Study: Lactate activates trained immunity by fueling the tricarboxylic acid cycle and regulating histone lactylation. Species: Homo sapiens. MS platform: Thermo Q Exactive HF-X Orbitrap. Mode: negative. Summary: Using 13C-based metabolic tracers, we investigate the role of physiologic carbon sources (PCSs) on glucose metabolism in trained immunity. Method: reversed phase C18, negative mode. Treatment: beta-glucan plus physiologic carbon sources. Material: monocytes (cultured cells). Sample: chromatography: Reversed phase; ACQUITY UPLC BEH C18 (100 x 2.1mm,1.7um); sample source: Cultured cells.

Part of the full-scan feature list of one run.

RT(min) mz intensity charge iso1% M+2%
1.04 102.949 4.7e4 - - -
1.04 194.013 4.1e4 1 10 -
1.04 276.041 2.8e4 - - -
1.04 125.025 1.5e4 - - -
1.04 190.018 1.5e4 - - -
1.04 253.131 1.2e4 - - -
1.04 135.045 8.0e3 - - -
1.04 139.004 7.5e3 - - -
1.07 210.045 2.0e5 - - -
1.07 136.029 1.0e5 1 5 -
1.07 214.022 6.2e4 - - -
1.07 370.137 5.6e4 1 19 -
1.07 288.084 3.8e4 - - -
1.07 278.939 2.0e4 - - -
1.07 325.021 1.5e4 - - -
1.07 163.040 1.4e4 - - -
1.07 272.114 1.2e4 - - -
1.07 135.022 9.3e3 - - -
1.09 133.015 1.9e5 - - -
1.09 92.026 1.7e5 1 4 -
1.09 151.023 1.6e5 1 4 -
1.09 151.019 6.7e4 - - -
1.09 154.999 4.0e4 - - -
1.09 151.036 3.5e4 - - -
1.09 217.120 3.2e4 - - -
1.09 151.037 3.1e4 - - -
1.09 150.900 2.4e4 - - -
1.09 232.029 2.4e4 - - -
1.09 151.018 2.4e4 - - -
1.09 216.088 2.1e4 - - -
1.09 150.516 2.1e4 - - -
1.09 151.540 2.0e4 - - -
1.09 309.047 1.9e4 - - -
1.09 193.995 1.9e4 - - -
1.09 204.034 1.8e4 - - -
1.09 238.076 1.3e4 - - -
1.09 159.067 1.1e4 - - -
1.09 203.006 1.0e4 - - -
1.09 240.055 9.2e3 - - -
1.09 251.104 8.7e3 - - -
